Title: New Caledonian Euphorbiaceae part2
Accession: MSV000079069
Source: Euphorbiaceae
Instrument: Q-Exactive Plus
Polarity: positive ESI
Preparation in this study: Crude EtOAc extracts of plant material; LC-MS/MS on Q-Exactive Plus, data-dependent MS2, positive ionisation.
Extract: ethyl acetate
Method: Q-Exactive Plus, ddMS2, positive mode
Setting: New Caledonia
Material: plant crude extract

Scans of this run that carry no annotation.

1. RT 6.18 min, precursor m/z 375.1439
strong (>30%): 69.0704 75.0446 97.0651 135.0442 185.0959 197.0960 213.0910 241.0855 301.1064
medium (5-30%): 57.0705 79.0546 81.0702 157.1013 165.0544 169.1010 171.0805 175.0755 195.0806 211.1116 237.0907 239.1063 259.0959

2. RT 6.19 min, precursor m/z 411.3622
strong (>30%): 95.0859 189.1637
medium (5-30%): 81.0704 93.0703 105.0701 107.0858 109.1014 119.0857 121.1013 123.1169 133.1013 135.1169 147.1168 149.1324 161.1324 163.1481 175.1480 177.1636 187.1481 191.1793 201.1635 203.1793

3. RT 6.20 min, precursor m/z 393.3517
strong (>30%): 81.0704 95.0859 107.0859 109.1014 119.0857 121.1013 123.1169 133.1012 135.1169 137.1326 147.1169 149.1326 187.1480 189.1636 213.1637 215.1792 255.2106 393.3521
medium (5-30%): 69.0705 159.1169 163.1481 175.1480

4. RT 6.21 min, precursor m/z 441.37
strong (>30%): 69.0705 81.0704 93.0703 95.0859 107.0859 109.1015 119.0857 121.1014 123.1170 133.1012 135.1169 137.1325 147.1167 149.1325 159.1171 161.1324 163.1482 173.1324 175.1479 189.1639 191.1792
medium (5-30%): 203.1794

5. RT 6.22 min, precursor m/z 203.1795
strong (>30%): 95.0860 109.1015 133.1013 147.1169 203.1795
medium (5-30%): 67.0548 69.0705 81.0704 84.9602 93.0704 105.0702 107.0859 119.0857 121.1014 123.1169 147.0440 161.1325 162.9736 175.0390 175.1481 180.9841
weak (<5%): 91.0547

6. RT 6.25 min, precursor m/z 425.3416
strong (>30%): 69.0705 81.0704 93.0702 95.0859 107.0859 109.1014 119.0857 121.1013 123.1169 133.1013 135.1169 137.1324 147.1168 149.1326 161.1324 175.1482 189.1634
medium (5-30%): 105.0702 159.1165 163.1479 201.1640 203.1790

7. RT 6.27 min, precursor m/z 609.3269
strong (>30%): 57.0706 71.0861 85.1016 95.0496 95.0860 123.0442 135.0440 153.0548 161.0596 173.0962 183.0801 185.0962 201.0913 211.1117 223.1114 225.0914 229.0867 239.1069 249.0908 251.1067 267.1017 295.0964

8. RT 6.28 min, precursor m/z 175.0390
strong (>30%): 147.0440 175.0389
medium (5-30%): 91.0546 119.0493
weak (<5%): 148.0472

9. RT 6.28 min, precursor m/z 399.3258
strong (>30%): 81.0704 95.0859 107.0858 109.1014 121.1014 135.1169 147.1169 149.1325 191.1793
medium (5-30%): 69.0704 93.0703 119.0857 123.1170 133.1013 159.1168 161.1323 163.1481 173.1328 177.1274 189.1636 203.1794 217.1950

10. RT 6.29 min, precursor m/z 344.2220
strong (>30%): 81.0704 95.0858 107.0857 109.1013 121.1013 123.1168 135.1169 175.0387
medium (5-30%): 57.0705 69.0705 85.0651 93.0702 119.0854 133.1008 137.1321 147.1164 149.1322 161.1323 163.1480 231.1019 240.2309 325.2880

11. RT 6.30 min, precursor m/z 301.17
strong (>30%): 175.0389 176.0422
medium (5-30%): 177.0442 232.1046
weak (<5%): 69.0705

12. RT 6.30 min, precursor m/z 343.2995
strong (>30%): 81.0703 95.0859 107.0858 109.1014 121.1013 123.1170 135.1167 137.1324 149.1324 175.0389 240.2322
medium (5-30%): 64.0504 69.0703 93.0702 119.0856 133.1010 147.1167 159.1166 161.1328 163.1481 189.1635 325.2889

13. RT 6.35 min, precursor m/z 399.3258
strong (>30%): 81.0704 95.0859 107.0859 109.1015 121.1014 135.1169 147.1168 149.1324 191.1794
medium (5-30%): 69.0704 93.0703 105.0702 119.0857 123.1170 133.1012 161.1326 163.1481 177.1275 189.1638 191.1433 203.1794 217.1948

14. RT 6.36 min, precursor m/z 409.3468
strong (>30%): 69.0705 81.0704 93.0703 95.0859 105.0702 107.0859 109.1015 119.0857 121.1014 123.1171 131.0856 133.1013 135.1169 137.1325 145.1012 147.1168 149.1325 159.1170 161.1326 173.1326 201.1636
medium (5-30%): 187.1481

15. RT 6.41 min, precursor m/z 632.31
strong (>30%): 355.1153
medium (5-30%): 356.1185 369.0918 387.1421 388.1444 413.1219 431.1308 569.3084 585.3042 613.2979 614.3029 632.3151
weak (<5%): 369.1326 432.1342 449.1424

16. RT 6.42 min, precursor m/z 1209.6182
strong (>30%): 601.2984
medium (5-30%): 355.1151 602.3021 613.2979 631.3091

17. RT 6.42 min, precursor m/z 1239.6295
strong (>30%): 355.1153 613.2985 631.3089
medium (5-30%): 356.1188 369.0937 369.1322 387.1415 413.1205 431.1310 449.1409 569.3087 585.3040 614.3022 632.3118
weak (<5%): 587.3195

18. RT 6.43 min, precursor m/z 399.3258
strong (>30%): 81.0704 95.0859 109.1015 123.1170 137.1325
medium (5-30%): 57.0706 69.0705 83.0860 93.0702 107.0858 121.1013 133.1012 135.1168 147.1168 149.1323 159.1167 161.1324 173.1324 175.1482 191.1794 201.1639 203.1794

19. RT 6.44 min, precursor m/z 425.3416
strong (>30%): 69.0705 81.0704 93.0704 95.0859 107.0858 109.1014 119.0857 121.1013 123.1169 133.1012 135.1169 147.1168 149.1326 159.1168 161.1323 175.1481 189.1638 191.1792 203.1790
medium (5-30%): 105.0701 163.1479 187.1481

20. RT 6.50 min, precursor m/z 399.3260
strong (>30%): 81.0704 95.0859 109.1015 123.1169 137.1325
medium (5-30%): 57.0706 64.0610 69.0705 83.0861 107.0857 121.1013 133.1011 135.1168 147.1167 149.1327 159.1168 161.1328 173.1326 175.1481 201.1636 203.1791 215.1797

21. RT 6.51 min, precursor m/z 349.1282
strong (>30%): 128.0622 143.0855 145.1010 149.0960 159.0803 173.0959 187.0753 201.0910
medium (5-30%): 89.0601 105.0702 113.0235 119.0860 121.1014 127.0391 131.0856 133.1012 147.0803 155.0851 171.0805 173.0595 183.0801 197.0966

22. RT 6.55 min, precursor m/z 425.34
strong (>30%): 81.0703 95.0859 107.0858 109.1014 121.1013 123.1169 135.1168 147.1167 203.1430
medium (5-30%): 67.0548 93.0703 119.0856 133.1011 137.1324 149.1324 161.1322 163.1481 175.1479 189.1634 191.1791 203.1794 425.3395

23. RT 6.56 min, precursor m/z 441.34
strong (>30%): 81.0703 95.0859 107.0858 109.1014 119.0857 121.1013 123.1169 133.1012 135.1168 147.1167 149.1324 159.1168 161.1323 163.1480 173.1324 175.1480 189.1637 191.1793 201.1637 203.1793 215.1792
medium (5-30%): 177.1637

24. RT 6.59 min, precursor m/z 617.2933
strong (>30%): 185.0418 445.1463 509.2506 599.2826
medium (5-30%): 401.1599 510.2561 555.2751 571.2881 585.2637 600.2888 617.2941
weak (<5%): 573.3017

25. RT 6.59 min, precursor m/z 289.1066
strong (>30%): 147.0440 165.0546
medium (5-30%): 95.0495 97.0651 109.0651 119.0494 125.0599 137.0597 148.0473 169.1011 173.0960 183.0805 197.0960 199.1118 201.0910 211.0751 215.1067 225.0908 229.0857 243.1015 289.1073
weak (<5%): 81.0703

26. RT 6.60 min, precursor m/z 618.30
strong (>30%): 185.0423 445.1487 509.2523 510.2552 599.2843 600.2873
medium (5-30%): 159.0807 383.1467 401.1577 446.1496 555.2614 556.2684 571.2891 572.2899 585.2672 586.2684 618.2975
weak (<5%): 427.1345

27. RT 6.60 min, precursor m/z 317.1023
strong (>30%): 147.0443 165.0550 175.0394 197.0965 225.0913
medium (5-30%): 95.0497 97.0654 119.0495 121.0652 137.0600 149.0600 181.1018 183.0810 193.0500 201.0916 209.0966 211.0759 215.1071 229.0864 243.1019 253.0859 271.0967

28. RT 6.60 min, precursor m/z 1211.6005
strong (>30%): 509.2522 599.2839 617.2944
medium (5-30%): 185.0424 401.1595 445.1476 555.2993 571.2893 573.3050 585.2686 600.2875 618.2985
weak (<5%): 455.2416 510.2542

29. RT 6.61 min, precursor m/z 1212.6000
strong (>30%): 509.2521 599.2839 600.2876 617.2944 618.2979
medium (5-30%): 185.0424 401.1601 445.1479 446.1499 455.2404 510.2559 555.2995 556.3032 571.2894 572.2944 573.3031 585.2662
weak (<5%): 601.2892

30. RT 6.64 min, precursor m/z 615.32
strong (>30%): 371.1472 383.1102 415.1371 615.3150
medium (5-30%): 353.1361 372.1482 433.1462
weak (<5%): 384.1126

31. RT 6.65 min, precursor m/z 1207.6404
strong (>30%): 371.1463 615.3140
medium (5-30%): 383.1099 415.1361 616.3170
weak (<5%): 353.1361

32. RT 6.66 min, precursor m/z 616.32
strong (>30%): 63.9796 371.1461 372.1498 383.1098 415.1362 616.3171
medium (5-30%): 353.1360 384.1134 416.1385 433.1480

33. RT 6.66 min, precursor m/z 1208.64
strong (>30%): 371.1463 415.1360 615.3139 616.3171
medium (5-30%): 372.1497 383.1099 384.1133 416.1393
weak (<5%): 353.1354 617.3193

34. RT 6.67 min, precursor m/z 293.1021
strong (>30%): 69.0342 95.0497 97.0653 111.0445 123.0444 142.0779 155.0704
medium (5-30%): 64.0178 81.0704 105.0703 109.0652 121.0649 125.0600 137.0600 139.0390 145.1012 157.1016 159.0802 169.0496 173.0964 201.0913 229.0867

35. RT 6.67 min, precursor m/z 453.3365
strong (>30%): 81.0705 95.0860 109.1016 123.1170 137.1326
medium (5-30%): 57.0707 63.9167 69.0705 83.0861 93.0702 107.0859 119.0856 121.1014 133.1015 135.1169 147.1171 149.1327 161.1324 173.1324 183.1168 185.1328 199.1483

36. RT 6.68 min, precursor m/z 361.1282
strong (>30%): 69.0342 95.0132 95.0497 105.0704 109.0652 113.0237 137.0599 143.0856 145.0653 157.1013 159.0802 169.1009 173.0962 185.0957 201.0910 223.1124 225.1280 241.1224 251.1070 269.1172 315.1225 343.1180

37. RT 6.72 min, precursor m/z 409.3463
strong (>30%): 81.0704 95.0859 107.0857 109.1014 121.1013 135.1168 147.1167 149.1324 163.1479 187.1479 189.1635 203.1792 215.1792 255.2104 269.2262 409.3457
medium (5-30%): 119.0857 175.1482 177.1636 201.1639 229.1945 241.1949

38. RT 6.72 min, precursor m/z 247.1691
strong (>30%): 133.1012 177.0909 201.1636
medium (5-30%): 55.0549 69.0705 81.0703 93.0702 95.0858 105.0702 107.0858 109.1015 119.0857 121.1013 131.0855 145.1011 147.1168 159.1167 161.1324 163.0752 173.1324 202.1669 247.1695

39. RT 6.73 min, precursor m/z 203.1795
strong (>30%): 95.0860 119.0857 133.1013 147.1169 161.1326 203.1796
medium (5-30%): 55.0549 57.0706 69.0706 81.0704 83.0860 84.9601 93.0702 105.0702 107.0859 109.1015 121.1014 134.1044 145.1012 148.1200 160.1240 175.1480

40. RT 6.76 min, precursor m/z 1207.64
strong (>30%): 415.1371 615.3153
medium (5-30%): 371.1472 383.1108 616.3184

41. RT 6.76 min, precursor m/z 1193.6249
strong (>30%): 415.1370 601.2994 615.3152
medium (5-30%): 371.1472 383.1107 602.3029 616.3184
weak (<5%): 416.1405

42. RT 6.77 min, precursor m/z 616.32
strong (>30%): 383.1109 415.1368 416.1404 616.3182
medium (5-30%): 57.0707 71.0862 371.1470 372.1494 384.1135 433.1471
weak (<5%): 95.0862 434.1516

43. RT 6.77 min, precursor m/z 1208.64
strong (>30%): 415.1370 615.3153 616.3185
medium (5-30%): 371.1473 383.1108 416.1404 617.3212
weak (<5%): 384.1145

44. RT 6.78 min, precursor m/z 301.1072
strong (>30%): 68.9978 97.0653 131.0858 143.0859 171.0801 185.0965 209.0970 213.0913 227.1069 237.0916 255.1021 301.1077
medium (5-30%): 69.0342 95.0497 109.0652 121.0651 149.0605 161.0603 177.0545 181.1009 189.0550 241.0862

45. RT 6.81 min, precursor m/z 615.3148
strong (>30%): 383.1100 415.1371 615.3146
medium (5-30%): 64.0190 64.0229 371.1451 433.1472
weak (<5%): 415.0849 416.1366

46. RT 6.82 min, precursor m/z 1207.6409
strong (>30%): 415.1369 615.3152
medium (5-30%): 371.1473 383.1106 616.3181
weak (<5%): 416.1402

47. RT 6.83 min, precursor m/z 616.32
strong (>30%): 383.1098 415.1371 416.1411 616.3187
medium (5-30%): 371.1452 372.1509 384.1142 433.1472

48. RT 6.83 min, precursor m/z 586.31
strong (>30%): 385.1263 386.1302
medium (5-30%): 341.1369 586.3079

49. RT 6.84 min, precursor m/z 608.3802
strong (>30%): 63.8285
medium (5-30%): 260.5393 490.3793
weak (<5%): 71.0227 154.6028

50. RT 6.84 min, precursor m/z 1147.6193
strong (>30%): 385.1261 585.3040
medium (5-30%): 386.1295 586.3071

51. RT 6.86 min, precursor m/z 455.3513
strong (>30%): 189.1636 207.1742 229.1585 233.1533 247.1689
medium (5-30%): 81.0703 95.0859 107.0856 109.1014 119.0856 121.1012 133.1012 135.1168 147.1166 163.1481 175.1116 208.1775 215.1429 230.1627 231.1742 283.2048 437.3412

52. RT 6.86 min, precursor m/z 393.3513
strong (>30%): 69.0705 81.0704 95.0859 109.1014 123.1169 137.1324 199.1480 213.1635 241.1947 269.2260 393.3513
medium (5-30%): 107.0858 119.0857 121.1013 133.1011 135.1168 159.1166 171.1166 173.1323 187.1480 215.1791 227.1791

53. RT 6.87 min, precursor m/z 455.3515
strong (>30%): 189.1637 207.1742 229.1585 230.1619 233.1534 247.1689
medium (5-30%): 95.0859 107.0858 109.1014 119.0857 133.1012 135.1168 147.1167 163.1480 190.1670 203.1792 208.1776 215.1428 231.1745 234.1567 437.3410 438.3441

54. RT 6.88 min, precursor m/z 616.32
strong (>30%): 616.3179
medium (5-30%): 415.1357 433.1477 571.3246
weak (<5%): 185.0563 276.8135 290.9814 339.1195 371.1476 383.1095 416.1393 434.1510 447.2720 513.5704 522.6381 539.2990 540.3029 554.3101 572.3291 583.2900 587.3293 597.2997

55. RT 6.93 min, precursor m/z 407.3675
strong (>30%): 81.0704 95.0860 107.0859 109.1016 121.1015 123.1171 135.1170 137.1326 149.1326 161.1326 189.1639 407.3675
medium (5-30%): 69.0705 119.0858 133.1014 147.1169 173.1325 187.1481 201.1639 203.1794 215.1795 227.1794

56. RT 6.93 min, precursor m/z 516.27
strong (>30%): 516.2659
medium (5-30%): 315.0839 483.3424 484.3487
weak (<5%): 71.0861 110.8647 157.9495 184.9822 237.7839 285.0593 295.7663 399.2489 501.2479

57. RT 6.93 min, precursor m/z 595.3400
strong (>30%): 495.2407 511.2718 529.2826 531.2982
medium (5-30%): 57.0707 95.0861 480.2169 494.2320 496.2470 497.2543 512.2762 513.2822 530.2850 532.2994 571.3254
weak (<5%): 71.0862 147.0808 185.0963

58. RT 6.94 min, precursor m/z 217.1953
strong (>30%): 95.0861 109.1016 121.1015 135.1171 147.1170 161.1326 217.1954
medium (5-30%): 63.8994 67.0549 69.0706 79.0549 81.0705 83.0861 93.0705 105.0704 107.0860 119.0860 123.1172 133.1015 149.1328 159.1171 175.1483

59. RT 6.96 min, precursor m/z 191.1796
strong (>30%): 95.0860 107.0859 109.1016 121.1015 135.1170 191.1796
medium (5-30%): 55.0550 69.0706 81.0705 83.0861 93.0704 97.1017 123.1171 135.0810 149.1326
weak (<5%): 57.0707 67.0548 79.0549 96.0893 122.1050 133.1014 163.1124

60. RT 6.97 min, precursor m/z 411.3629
strong (>30%): 81.0706 95.0861 107.0860 109.1016 121.1016 135.1172 149.1328 163.1484 175.1485 177.1640 189.1641 203.1800
medium (5-30%): 69.0706 93.0705 119.0861 123.1172 133.1015 147.1171 161.1326 187.1485 191.1798 411.3627
